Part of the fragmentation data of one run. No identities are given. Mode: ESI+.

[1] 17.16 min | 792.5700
372.2073,2
605.6832,14
606.6620,17
607.6387,100
608.7475,2
687.2927,2
707.4647,2
732.1688,2
774.5177,2
775.5295,4

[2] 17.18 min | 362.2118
91.0546,100
97.0650,54
99.0442,93
105.0703,69
106.8948,59
109.1014,89
165.1642,77
190.0868,87
339.2336,68
340.8328,53

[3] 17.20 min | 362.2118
211.1380,12
288.2197,11
289.2319,12
299.1996,10
309.2403,9
316.3167,11
326.2401,9
327.2316,29
344.3265,96
345.1628,100

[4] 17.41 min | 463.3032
105.0338,27
117.0699,36
164.9207,23
189.8184,15
193.1000,30
258.9246,14
303.1821,100
375.2517,61
445.3632,19
452.3453,14

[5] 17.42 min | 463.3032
193.0915,10
247.2641,7
325.2405,8
341.2211,7
403.1777,8
405.2672,100
407.1715,12
427.3712,9
445.3376,61
446.1266,75

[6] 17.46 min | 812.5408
207.9907,79
454.3256,6
530.3737,3
605.7103,81
627.6295,54
645.7671,7
714.6444,42
725.6228,100
794.5835,6
795.6661,20

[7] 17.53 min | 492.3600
405.2535,100
406.1597,2
429.2205,2
432.2598,3
447.2511,2
456.3646,1
457.2285,4
474.3825,14
475.3288,8
483.9468,4

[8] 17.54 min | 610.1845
149.0451,16
221.0848,23
239.0953,17
281.0517,11
285.0102,27
299.0623,22
355.0707,100
400.9855,9
415.0373,10
418.9961,8

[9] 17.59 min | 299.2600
105.0418,12
182.1390,9
199.1577,12
220.0927,62
221.1205,100
245.2254,9
263.3143,11
271.3355,18
281.1951,74
282.2515,23

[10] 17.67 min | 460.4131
140.1069,11
321.3036,35
348.2881,100
349.2361,9
403.2673,18
404.1989,89
405.3340,8
442.2704,25
443.2183,28
445.3412,7

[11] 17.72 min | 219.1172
91.0844,100
135.1717,24
141.1523,35
145.1775,11
149.1476,31
159.1183,13
163.0813,24
178.1302,25
191.1303,22
201.1171,77

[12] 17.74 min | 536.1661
149.0451,45
167.0557,18
221.0846,9
223.0638,9
281.0515,48
299.0622,100
341.0180,7
344.9767,20
359.0290,16
415.0370,45

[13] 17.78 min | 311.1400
105.0214,33
167.0125,17
181.0533,19
205.0493,18
207.1079,40
219.1234,9
233.0699,100
275.2582,12
293.1760,64
311.1396,45

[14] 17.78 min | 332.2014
98.9855,16
109.0640,17
149.0592,32
150.0627,23
166.9859,47
169.0862,20
248.2010,18
274.1620,22
288.2046,16
290.2483,100

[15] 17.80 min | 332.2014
204.2016,17
269.1901,14
272.2380,15
274.3079,21
276.2094,19
290.2808,16
296.3697,18
297.1832,24
314.3276,90
315.2473,100

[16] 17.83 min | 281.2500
97.1149,3
123.0307,2
137.1017,3
155.0990,3
161.0118,6
169.2045,7
207.1660,3
235.2050,17
245.1842,27
263.1983,100

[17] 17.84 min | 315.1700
117.0347,16
121.1316,1
193.0969,2
195.1078,100
195.8128,3
208.9562,1
237.0975,3
257.1973,1
297.1735,18
298.1436,2

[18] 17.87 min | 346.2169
207.1193,100
227.1678,3
233.2699,10
290.1884,5
304.3344,3
311.2416,78
318.2232,4
328.2617,30
329.2740,24
331.3246,5

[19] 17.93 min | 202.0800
110.1456,3
141.1714,34
142.0991,13
145.0353,3
159.9029,9
161.0577,7
173.1144,4
184.1158,100
185.1495,20
200.0936,6

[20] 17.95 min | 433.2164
98.9845,19
105.0338,25
115.0545,11
191.0861,1
193.1015,100
208.9538,3
210.9508,3

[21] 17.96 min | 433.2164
104.9986,35
193.0592,6
207.0674,2
309.1547,37
311.2014,2
313.0812,11
320.8622,9
322.9400,4
415.1862,100
416.1572,5

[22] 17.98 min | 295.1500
91.0336,14
167.0714,4
203.1776,2
217.0707,100
235.2570,2
249.2369,2
259.3130,4
267.2110,2
277.1816,25
278.1275,2

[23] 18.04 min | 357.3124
219.0814,13
235.1864,9
237.1617,14
245.1728,8
265.2523,9
283.1558,10
301.1608,19
321.2185,20
339.2507,100
340.2917,15

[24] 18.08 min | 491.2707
305.0944,7
307.1100,3
319.1092,4
361.1569,49
363.1729,8
371.1654,2
375.1711,3
378.2609,6
417.2192,100
473.2820,14

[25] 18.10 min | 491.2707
378.3879,3
417.2690,22
419.3300,3
431.2832,2
433.4280,2
435.2722,21
447.3948,2
455.3596,2
473.3531,100
474.3487,4

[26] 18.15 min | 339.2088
217.1385,3
219.1825,3
261.1246,2
265.2631,8
279.2626,2
283.1462,100
283.7757,5
293.2406,4
303.3176,4
321.2563,41

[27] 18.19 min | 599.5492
140.1424,3
348.2877,5
460.4580,55
461.4533,5
486.4924,11
487.4894,100
488.4722,6

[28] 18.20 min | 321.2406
151.1585,7
195.1339,8
217.1852,6
221.0840,7
243.0954,11
263.2151,11
275.1792,8
279.2215,9
285.2002,20
303.2097,100

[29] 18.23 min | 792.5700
605.6965,12
606.6476,18
607.7037,100
608.5716,2
664.2913,2
705.5643,2
739.5834,2
749.5582,2
774.6000,7
775.6880,4

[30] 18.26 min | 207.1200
91.0726,40
122.9820,3
129.0669,100
130.0632,2
137.1396,4
149.1972,1
151.1954,6
165.1862,5
179.2112,5
189.2379,18

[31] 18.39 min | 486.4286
140.0939,12
347.3585,19
355.4017,10
359.2075,19
360.1746,39
374.3268,100
375.3147,12
441.3910,12
468.3442,26
469.3105,48

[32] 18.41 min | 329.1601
187.1398,14
207.1641,18
209.0734,100
213.1589,12
250.9190,15
252.9659,19
268.3162,32
269.2233,26
273.1027,49
311.1777,66

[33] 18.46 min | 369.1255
235.0812,7
247.2023,7
249.1962,7
281.1754,8
291.1307,100
309.2734,8
313.2397,29
327.1996,19
350.3728,6
351.2690,45

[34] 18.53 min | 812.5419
207.9622,92
454.3828,5
605.6293,98
627.6704,53
645.6332,6
714.6895,52
724.9692,6
725.6190,100
726.4717,5
795.6328,6

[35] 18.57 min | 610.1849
149.0451,16
221.0846,23
239.0952,18
281.0516,11
285.0100,28
299.0621,21
355.0704,100
400.9853,9
415.0372,11
418.9958,9

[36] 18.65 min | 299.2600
115.1038,9
169.0720,7
199.0364,12
239.1765,9
253.2504,13
263.2284,23
264.2374,7
271.3022,13
281.2390,100
282.2520,42

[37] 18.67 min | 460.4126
140.1171,9
321.3329,29
348.3379,100
349.2804,13
400.3391,4
404.2306,6
415.3564,5
417.2214,4
442.3397,38
443.3325,73

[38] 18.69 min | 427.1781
129.0158,14
185.1678,13
269.1912,100
287.2583,19
297.2048,13
307.2237,16
315.2716,38
367.2288,12
409.3622,67
410.4596,23

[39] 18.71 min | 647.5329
282.9474,5
396.3586,4
460.4193,4
508.4023,62
526.4561,8
535.4504,100
536.3905,4
600.6016,30
629.4838,13
630.4495,6

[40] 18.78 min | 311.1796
117.0882,7
129.0638,6
131.1434,5
167.1400,9
181.1054,13
205.1190,8
207.0855,75
219.1202,10
233.1594,100
293.2440,17

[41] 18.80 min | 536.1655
149.0451,48
167.0556,18
221.0845,10
223.0637,10
239.0953,8
281.0515,51
299.0621,100
344.9767,22
359.0288,16
415.0370,39

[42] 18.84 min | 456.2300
371.2597,26
392.4174,23
393.4064,12
396.3223,23
397.2519,12
398.2920,21
420.2144,11
437.3132,12
438.3530,100
439.2881,79

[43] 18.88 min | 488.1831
327.3561,3
348.2434,2
374.3997,3
375.3979,4
418.0997,100
419.1962,4
420.1207,2
428.2244,2
470.4481,7
471.3562,6

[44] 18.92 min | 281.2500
139.0838,2
153.0591,2
175.1149,2
207.0770,4
221.2068,2
225.1073,4
235.1127,16
245.1974,20
263.1831,100
264.0122,4

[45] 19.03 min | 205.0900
121.0516,21
123.1254,10
130.8974,11
135.0529,93
144.1687,5
147.0364,22
149.0944,100
177.0395,17
187.0990,15
188.9330,9

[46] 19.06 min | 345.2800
156.0927,100
156.8806,5
219.0576,3
225.1964,3
227.1852,5
289.2059,6
299.3027,4
310.2042,7
327.2154,24
328.2369,56

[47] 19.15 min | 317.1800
117.0467,92
118.0333,100
119.0407,29
193.1206,6
194.0852,18
195.1012,20
196.1601,6
197.1206,5
298.2584,4
299.1861,32

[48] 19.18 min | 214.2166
83.1189,5
139.0326,7
154.1704,9
157.9940,100
168.1625,6
172.1500,22
178.1183,7
186.1791,8
196.1789,50
197.2037,24

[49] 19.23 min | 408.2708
249.1433,8
279.2602,21
281.2240,5
295.3476,4
297.2867,48
328.3023,24
349.3574,4
373.2183,100
390.4451,31
391.3210,35

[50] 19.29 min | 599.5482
140.0719,3
348.2501,5
374.3353,1
460.4406,61
461.4264,3
486.4960,11
487.4359,100
488.5296,6
543.2547,2
599.5488,67

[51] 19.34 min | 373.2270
193.1018,15
253.1998,19
263.2268,7
269.1562,24
295.1959,10
317.1978,30
337.2349,8
355.2699,100
356.3355,15
357.1151,14

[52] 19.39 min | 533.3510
413.2339,19
441.4514,13
457.4061,10
473.3665,11
475.4941,11
477.3287,19
501.5031,11
515.3118,100
516.4440,21
525.1600,11

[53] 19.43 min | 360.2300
199.0497,14
245.0354,27
255.1317,22
256.1371,100
315.1584,19
324.2398,13
325.1202,77
329.2238,14
342.1924,53
343.2278,59

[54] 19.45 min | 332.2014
209.0525,9
217.1389,13
272.1037,11
276.1996,12
287.2379,9
290.1954,12
296.1368,10
297.1503,21
314.2769,87
315.2090,100

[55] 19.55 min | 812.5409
207.9389,93
454.2905,5
605.5906,91
606.5956,3
627.5985,60
645.6614,6
714.6243,52
725.5809,100
794.5520,5
795.5732,5

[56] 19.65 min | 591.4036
532.5164,7
533.4823,21
534.4319,100
536.2985,4
537.2689,3
548.6060,2
557.5007,3
573.5839,4
574.5088,14
575.5153,19

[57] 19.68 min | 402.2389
283.2314,15
318.1742,100
319.2580,7
325.2537,7
342.2391,6
366.4056,14
367.2770,11
383.3807,29
384.3371,54
385.3179,56

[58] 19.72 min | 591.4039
469.1881,1
531.5477,4
533.3441,100
534.0167,4
535.1783,2
555.5020,1
573.4442,6
574.5189,21
591.4050,12

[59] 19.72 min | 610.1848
149.0451,17
221.0846,23
239.0952,18
281.0515,11
285.0101,27
299.0622,23
355.0706,100
400.9852,10
415.0372,10
418.9959,8

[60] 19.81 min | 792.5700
591.4576,1
605.6512,12
606.6650,23
607.6062,100
608.4905,1
733.5962,2
734.5420,1
748.6495,3
774.5762,6
775.6453,3

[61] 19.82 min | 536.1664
149.0451,47
167.0556,16
221.0846,9
223.0638,10
281.0515,50
299.0621,100
341.0181,7
344.9767,19
359.0291,17
415.0370,43

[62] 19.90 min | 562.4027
362.1433,12
363.0917,9
475.3060,23
503.5206,9
504.3704,10
518.4743,11
527.3238,18
544.4960,52
545.4153,100
553.6256,10

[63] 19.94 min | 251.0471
123.0459,14
145.0694,8
167.0355,6
175.1234,8
191.1413,8
193.1755,8
205.2101,12
209.1882,8
233.1577,100
234.0894,11

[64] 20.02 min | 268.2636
166.1711,8
170.1267,8
197.2326,11
208.2061,8
225.9745,8
232.1945,11
233.2744,16
238.2375,44
250.1890,100
251.2476,32

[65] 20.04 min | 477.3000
363.2595,2
364.2094,6
365.2067,8
417.3075,2
419.3466,8
420.2853,36
421.2621,100
441.3777,2
459.2896,15
460.3019,6

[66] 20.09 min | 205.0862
81.1162,33
95.1223,48
123.1463,26
135.0710,40
143.0471,18
149.0552,100
159.0994,40
187.1232,97
202.1473,26
203.0248,22

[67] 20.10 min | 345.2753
156.1613,8
168.1323,33
207.1307,4
223.2300,4
233.2438,4
251.1795,13
285.3127,3
310.2216,48
327.2797,36
328.2667,100

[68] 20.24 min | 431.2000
117.0043,18
167.0498,21
237.0811,33
307.1128,22
311.2021,14
320.8978,22
335.1632,14
353.1526,24
385.2099,100
413.1869,38

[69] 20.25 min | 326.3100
183.1239,22
207.1179,6
221.1532,8
249.2358,11
250.9578,8
267.2552,10
284.2870,15
298.3194,100
308.3064,39
309.2299,49

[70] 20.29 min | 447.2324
221.0666,82
231.1530,9
307.1414,11
309.1398,100
325.1347,8
327.1153,38
333.1225,9
429.2074,37
430.3206,8
431.0947,15

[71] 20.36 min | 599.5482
140.1502,3
348.3321,6
374.4488,3
460.4309,57
461.3871,6
486.5195,10
487.4709,100
488.4491,10
581.4316,3
582.5458,3

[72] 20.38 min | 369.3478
237.1927,6
249.1934,9
281.1411,12
291.1128,44
309.2211,29
313.1565,22
327.1903,17
333.2420,7
351.2536,100
352.3146,17

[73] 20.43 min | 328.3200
105.0538,17
184.0832,14
208.1288,14
222.1305,27
224.1732,17
234.1615,15
249.1152,13
250.1505,27
310.2194,100
311.1824,24

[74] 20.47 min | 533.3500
105.0337,100
106.8905,14
117.0698,19
193.1012,81
205.1009,28
213.1248,25
214.1273,28
293.1304,21
421.1791,17
474.8697,36

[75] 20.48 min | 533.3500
193.1712,11
313.2762,14
413.1981,51
443.3820,11
473.3514,15
475.2372,28
477.3419,11
515.3325,100
516.4752,20
525.1312,11

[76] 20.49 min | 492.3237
98.1198,3
105.0334,5
106.8927,3
184.0737,100
185.0775,22
309.0016,6
316.3533,3
360.2746,4
408.1057,3
449.1981,3

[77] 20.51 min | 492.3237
184.0576,17
393.0154,8
432.2410,9
434.3571,7
436.3120,12
447.2863,17
457.3592,7
474.3228,35
475.2943,100
484.0377,10

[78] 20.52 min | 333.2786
193.1044,21
205.2004,17
207.0733,15
211.1575,19
221.1307,32
235.1545,41
249.1621,31
263.1491,14
297.1995,26
315.2222,100

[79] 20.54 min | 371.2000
199.0281,10
205.0434,7
227.1377,7
249.1045,9
259.1856,10
301.1129,13
315.1313,100
325.1249,31
353.2197,30
355.1634,22

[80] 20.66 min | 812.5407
207.9855,96
454.3348,8
605.6377,100
627.5953,54
645.7087,11
714.7211,43
725.5813,99
726.4264,5
794.6198,5
795.6077,6

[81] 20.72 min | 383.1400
247.2833,13
271.3110,9
305.3282,9
323.3209,16
327.2856,13
337.2386,40
347.3296,9
355.0794,8
364.3781,17
365.3270,100

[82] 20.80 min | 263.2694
123.1358,12
132.0873,100
135.0583,13
149.0642,21
151.0449,10
165.1501,11
175.0759,33
179.0976,15
189.1752,9
245.2033,67

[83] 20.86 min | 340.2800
281.2610,2
284.1886,2
294.3391,1
298.2585,10
304.3068,3
305.3801,2
312.2985,6
322.2242,22
323.2311,5
340.2776,100

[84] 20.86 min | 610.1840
149.0451,16
221.0846,24
239.0952,16
281.0514,11
285.0100,30
299.0622,23
355.0705,100
400.9853,9
415.0371,11
418.9962,9

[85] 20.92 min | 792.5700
605.6259,11
606.6558,21
607.6741,100
608.9061,2
673.9178,1
694.6072,2
705.6503,2
756.3085,3
774.5286,7
775.7104,7

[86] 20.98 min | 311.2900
109.1339,39
123.0818,31
151.1692,100
165.1590,42
179.1846,25
191.1628,30
205.1674,22
233.1732,52
275.2612,94
293.2621,64

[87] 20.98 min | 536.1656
149.0452,48
167.0557,17
221.0846,9
223.0640,10
281.0516,51
299.0623,100
341.0183,7
344.9770,19
359.0292,16
415.0371,44

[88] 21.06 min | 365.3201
161.1177,45
203.2243,51
213.1964,92
227.1964,47
241.2065,46
253.2395,100
255.2372,90
281.2140,59
309.2671,56
347.3592,91

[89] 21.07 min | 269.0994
141.1654,7
169.2063,7
209.2193,6
213.2349,7
219.2490,8
223.1732,11
233.2419,40
237.2723,16
251.2019,100
252.0753,6

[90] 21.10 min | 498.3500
104.1073,46
105.1105,15
106.1108,2
184.0737,100
185.0773,39
186.0780,27
315.2797,2
442.2239,1
480.3353,10
498.3437,25

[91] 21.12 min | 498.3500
104.0816,5
105.1042,2
184.0605,15
185.0711,6
186.0690,4
438.3197,1
478.3988,4
479.4905,10
480.4148,100
481.4282,4

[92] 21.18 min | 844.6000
104.1070,7
133.0862,6
164.0022,5
182.9025,5
184.0738,17
265.2554,7
281.2478,47
321.3136,6
572.7332,5
659.5975,100

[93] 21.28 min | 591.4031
440.3275,2
441.3723,5
471.3462,3
503.4161,2
517.4302,2
531.4226,2
533.3345,100
555.3073,3
573.3630,12
574.4617,27

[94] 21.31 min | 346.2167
116.8552,2
131.0375,2
188.1942,2
207.1117,83
208.0875,5
233.1001,10
300.2802,1
311.1062,100
328.2422,19
329.1740,8

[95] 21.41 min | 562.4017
426.3504,27
442.4312,21
502.4846,29
503.3589,75
504.4919,39
506.1657,19
527.3203,48
543.6895,29
544.4966,100
545.3939,97

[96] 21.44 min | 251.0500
123.0948,8
145.1577,8
149.1799,6
181.1519,6
193.2102,7
209.2363,11
215.1489,8
232.2289,5
233.1903,100
234.0838,5

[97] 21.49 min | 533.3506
193.1218,9
335.2513,9
385.4520,8
387.2165,8
392.3015,100
413.2857,8
477.2934,74
487.4545,13
514.7920,7
515.4556,18

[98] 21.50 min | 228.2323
169.0901,6
175.2005,7
181.0693,9
182.1596,38
186.1018,23
192.1465,21
210.1210,82
211.2088,43
222.0258,7
228.2318,100

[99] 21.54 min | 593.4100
519.4904,4
533.3435,9
534.4309,18
535.3511,100
537.2750,5
547.3442,4
557.2059,5
575.3812,19
576.3806,7
585.0325,4

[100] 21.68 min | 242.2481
102.1157,16
144.1658,7
160.1312,12
180.2015,9
182.2016,24
189.2085,11
200.2097,8
214.2309,14
224.2201,100
225.2124,49

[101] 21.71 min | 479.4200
339.2975,100
387.3916,10
419.3480,43
420.3948,59
421.4355,29
423.3971,19
435.4933,9
443.3346,14
461.3936,86
462.3420,45

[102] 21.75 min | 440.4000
180.1175,2
367.4048,5
369.4213,32
385.4053,8
387.4106,79
388.2233,2
404.3952,4
420.5005,4
422.4212,100
423.3178,5

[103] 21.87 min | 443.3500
321.1676,8
323.2987,9
339.2292,11
369.2857,8
383.2799,8
387.2855,16
397.3957,13
407.3368,11
425.3173,100
426.3447,14

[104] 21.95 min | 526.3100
106.0500,40
120.9663,9
133.0860,100
155.0106,8
164.0083,8
177.1123,25
327.2017,19
341.3051,41
363.2903,9
483.2482,12

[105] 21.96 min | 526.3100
327.1877,83
341.2832,19
421.3051,6
483.2569,12
508.3173,100
509.3849,72
526.3150,5

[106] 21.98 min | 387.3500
220.2321,4
234.2412,4
260.2208,9
261.2054,10
274.2421,10
275.2103,12
331.1433,5
367.4352,4
369.3504,100
370.3046,4

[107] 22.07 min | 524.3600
184.0663,17
185.1103,5
186.0995,4
339.3346,1
463.3560,3
464.3314,2
504.5173,4
506.4317,100
507.1791,9

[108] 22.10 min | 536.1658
149.0450,45
167.0556,18
221.0843,8
223.0638,10
239.0953,7
281.0515,49
299.0621,100
344.9765,20
359.0290,16
415.0369,44

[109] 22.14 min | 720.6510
99.9647,3
104.1074,8
106.8896,4
184.0736,100
266.7780,3
282.2802,12
283.0184,5
432.5002,3
473.6911,3
592.8998,4

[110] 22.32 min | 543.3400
371.2820,13
467.1843,14
483.3768,20
485.3101,81
497.4476,17
499.4596,19
507.1209,18
508.2484,28
525.4627,100
526.3359,94

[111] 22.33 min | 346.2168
160.0884,8
207.0986,100
233.1514,10
268.1342,5
283.2986,6
304.1475,5
310.2753,5
311.1681,87
328.2835,41
329.2029,12

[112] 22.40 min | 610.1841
149.0451,16
221.0846,23
239.0952,18
281.0515,11
285.0100,28
299.0621,22
355.0705,100
400.9854,11
415.0371,10
418.9960,9

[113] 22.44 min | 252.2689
83.1151,35
95.0763,95
97.0118,32
123.1178,25
138.1418,36
195.2397,21
210.0393,44
225.1285,42
234.2794,100
235.2585,45

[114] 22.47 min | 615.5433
140.1220,2
364.3474,3
460.5321,6
476.4382,41
477.5059,2
502.5076,9
503.4897,100
504.4143,6
597.5197,2
598.4619,3

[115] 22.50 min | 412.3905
307.0973,25
321.1091,29
335.1134,58
348.3932,15
352.3329,14
365.2814,14
374.3078,34
377.3546,13
394.2897,72
395.2686,100

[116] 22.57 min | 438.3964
179.1965,3
203.2145,2
239.1194,10
257.1473,1
367.3395,29
385.3504,52
402.3520,3
420.3834,80
421.3456,100
422.0955,3

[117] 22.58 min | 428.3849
98.9844,100
105.0338,19
111.0435,16
129.1588,9
208.9533,28
255.8663,9
290.8134,11
369.2904,14
372.1188,49
395.1937,10

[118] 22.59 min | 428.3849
208.9483,21
269.2459,23
270.2695,30
318.9588,87
341.0991,94
365.3908,15
369.4045,13
372.2105,23
410.3334,91
411.3004,100

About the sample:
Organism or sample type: Homo sapiens
Mass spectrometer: LTQ Orbitrap Velos
This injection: material: primary human airway epithelial cells; treatment: mock infection; method: lipidomics, positive mode, LC-MS/MS, LTQ Orbitrap Velos; time: 0 h; extract: MPLEx chloroform/methanol, lipid phase
Title: Primary human airway epithelial cells lipidome response to an icMERS coronavirus
Tags: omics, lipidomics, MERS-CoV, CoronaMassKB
